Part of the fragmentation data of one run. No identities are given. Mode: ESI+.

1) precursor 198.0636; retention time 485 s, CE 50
61.4535:875 75.0058:999 85.2350:976 92.2353:915

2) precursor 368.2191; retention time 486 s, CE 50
53.2677:919 173.7077:886 289.0740:931 305.7194:904 333.5156:999

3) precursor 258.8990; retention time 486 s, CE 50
84.9893:626 97.9594:704 99.2876:584 185.0586:999

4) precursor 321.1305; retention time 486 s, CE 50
130.8051:999 136.8226:919

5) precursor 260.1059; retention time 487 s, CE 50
112.0452:256 142.0195:381 165.0528:218 166.9417:241 201.0936:999

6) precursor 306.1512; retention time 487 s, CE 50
91.0536:820 103.0171:795 204.8111:783 260.1444:999

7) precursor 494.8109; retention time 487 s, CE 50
67.1947:996 143.4788:999

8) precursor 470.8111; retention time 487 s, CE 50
91.8790:983 139.5783:959 208.0217:888 358.6288:999

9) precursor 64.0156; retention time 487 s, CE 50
43.3198:999 48.9219:736 51.3214:761 53.5249:688 61.8729:875

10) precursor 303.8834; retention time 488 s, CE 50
58.0650:370 91.0541:999 212.2381:235 287.7850:31

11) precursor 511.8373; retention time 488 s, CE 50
94.0681:999 102.1578:716 126.1237:781 332.9360:800 342.5774:789

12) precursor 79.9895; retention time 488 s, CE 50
46.4588:907 55.6009:999 56.1446:932 70.8022:988

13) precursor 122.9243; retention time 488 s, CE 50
54.9290:263 76.0943:999 80.0497:888

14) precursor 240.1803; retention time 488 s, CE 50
67.3402:875 71.6047:905 83.9938:959 84.5498:968 105.4850:911 116.5865:854 130.5271:999

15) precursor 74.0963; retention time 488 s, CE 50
46.0650:102 74.0963:999

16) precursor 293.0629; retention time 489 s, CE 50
62.0099:841 91.9828:762 141.8474:842 238.1977:999

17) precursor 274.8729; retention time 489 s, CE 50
56.8722:808 59.3860:847 95.0444:808 131.5251:999

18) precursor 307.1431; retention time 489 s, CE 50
115.8524:232 144.8121:240 154.9162:222 185.0387:336 259.1216:490 261.1386:999

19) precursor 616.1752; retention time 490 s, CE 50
328.0807:153 339.2744:158 483.1292:242 497.1426:580 498.1509:842 557.1635:627 612.7556:140 616.1792:999

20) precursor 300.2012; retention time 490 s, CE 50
62.8453:999 94.5749:977 141.3318:942 151.4659:906 271.9767:815

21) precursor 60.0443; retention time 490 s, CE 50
41.6005:12 42.0338:27 43.0178:372 47.1134:11 60.0443:999

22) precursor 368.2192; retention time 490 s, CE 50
62.6489:834 80.7233:935 81.5719:743 96.0173:783 353.9915:999

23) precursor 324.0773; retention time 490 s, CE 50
121.0270:989 144.0669:848 153.2744:763 222.0469:999

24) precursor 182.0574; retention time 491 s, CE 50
94.0221:356 103.1392:322 129.0781:339 139.1232:999

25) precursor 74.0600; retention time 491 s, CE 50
46.0651:999 74.0601:62

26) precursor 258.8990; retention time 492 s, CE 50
100.2174:994 112.7697:999 183.0421:895 194.4907:758

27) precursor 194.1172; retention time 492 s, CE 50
58.0650:280 107.0489:200 135.0438:999 194.1176:699

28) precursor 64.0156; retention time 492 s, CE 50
53.9622:999

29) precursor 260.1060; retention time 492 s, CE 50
60.0808:267 73.1470:238 110.6871:214 175.0165:223 201.0930:999

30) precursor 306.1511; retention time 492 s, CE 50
53.4577:516 78.7912:505 91.0548:488 92.7070:475 124.6218:522 135.8497:505 149.3625:521 260.1428:999

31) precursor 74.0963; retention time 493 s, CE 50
46.0651:110 74.0964:999

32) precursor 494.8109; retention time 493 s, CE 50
58.0182:884 66.8313:789 70.5453:852 334.1387:999

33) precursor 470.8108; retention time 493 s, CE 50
55.4523:803 78.3926:999 119.2970:837 131.0686:951 132.0587:926 133.7334:866 180.2789:918 259.4508:890 396.3958:886

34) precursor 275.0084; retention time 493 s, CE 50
59.4971:841 59.9020:999 75.5590:948 88.4797:966 113.1458:860 118.3482:839 132.0684:843 133.5106:812

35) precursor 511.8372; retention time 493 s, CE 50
74.2748:864 89.1283:869 102.9798:859 110.3520:999 281.4856:892 345.3420:848

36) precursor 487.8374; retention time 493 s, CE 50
69.9059:893 141.9592:793 264.2510:999 311.1835:985 335.9973:953

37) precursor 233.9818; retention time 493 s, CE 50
54.6129:734 94.8689:759 131.9511:999 142.3865:808 145.5058:799

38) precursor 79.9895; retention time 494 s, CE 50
44.4926:908 54.0085:897 58.0745:888 65.4760:999

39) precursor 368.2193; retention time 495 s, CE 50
62.2281:900 91.2703:969 95.6285:845 97.7502:962 101.6526:960 105.5429:976 146.2053:999 209.5789:911

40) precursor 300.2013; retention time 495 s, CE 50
55.0093:414 58.0502:439 60.0645:441 70.0546:482 71.0495:420 89.0598:999

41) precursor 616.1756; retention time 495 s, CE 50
283.8579:130 497.1429:438 498.1515:502 557.1629:552 597.6231:128 616.1761:999

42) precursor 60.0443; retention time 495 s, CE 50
42.0337:19 43.0178:355 60.0443:999

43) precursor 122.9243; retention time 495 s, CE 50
76.0940:999 80.0496:559 96.0446:257

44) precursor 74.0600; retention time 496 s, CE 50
46.0651:999 74.0601:82

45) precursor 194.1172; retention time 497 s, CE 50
58.0651:266 67.0319:50 107.0492:204 135.0440:999 194.1174:690

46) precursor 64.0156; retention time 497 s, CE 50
40.8237:866 41.8842:940 42.9627:642 44.4090:847 44.5616:915 44.7467:958 45.6525:811 46.2011:858 48.3561:985 49.7832:861 52.0386:870 52.9174:913 54.5402:964 54.9296:822 55.4308:825 56.1400:999 56.3026:839 56.8707:886 57.9267:784 59.7666:979 59.8905:956

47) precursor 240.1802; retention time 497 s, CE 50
61.5311:971 65.6961:999 88.9487:976 126.4347:936 127.6505:972 154.8051:983

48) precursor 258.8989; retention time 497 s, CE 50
62.5574:804 77.8707:756 167.0731:999 191.3145:702

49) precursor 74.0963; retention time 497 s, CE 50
46.0651:98 74.0964:999

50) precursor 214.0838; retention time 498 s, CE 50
61.7506:782 79.0373:999 79.2489:820 134.0144:942

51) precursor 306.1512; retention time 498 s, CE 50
50.0949:877 52.5106:952 67.2595:830 83.2840:904 99.6587:945 128.9124:999 133.4771:808 235.5553:989

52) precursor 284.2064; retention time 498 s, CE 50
81.4377:854 87.3701:765 100.0775:999 143.5299:815 163.9889:749

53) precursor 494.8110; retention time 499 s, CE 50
60.1852:927 72.0599:984 184.4800:999

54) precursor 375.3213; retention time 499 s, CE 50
60.2777:810 68.6646:977 86.7685:883 88.3000:981 88.9497:999 116.5791:823 152.6994:845

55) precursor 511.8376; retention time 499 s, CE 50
72.8758:958 130.3283:902 135.2594:999

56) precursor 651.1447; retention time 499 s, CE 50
88.1130:708 327.1663:798 385.4203:827 536.3810:725 621.0315:999

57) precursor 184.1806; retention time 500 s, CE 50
57.0429:543 72.0806:999 170.1595:510 184.1827:643

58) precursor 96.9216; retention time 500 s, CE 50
40.9387:702 41.1880:864 46.4167:684 55.7119:667 61.7369:761 65.7953:862 94.6404:999

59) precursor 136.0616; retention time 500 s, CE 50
44.6616:83 136.0618:999

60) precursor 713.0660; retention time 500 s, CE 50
214.9147:915 489.8550:999

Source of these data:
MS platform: Thermo Orbitrap Exploris 240
Sample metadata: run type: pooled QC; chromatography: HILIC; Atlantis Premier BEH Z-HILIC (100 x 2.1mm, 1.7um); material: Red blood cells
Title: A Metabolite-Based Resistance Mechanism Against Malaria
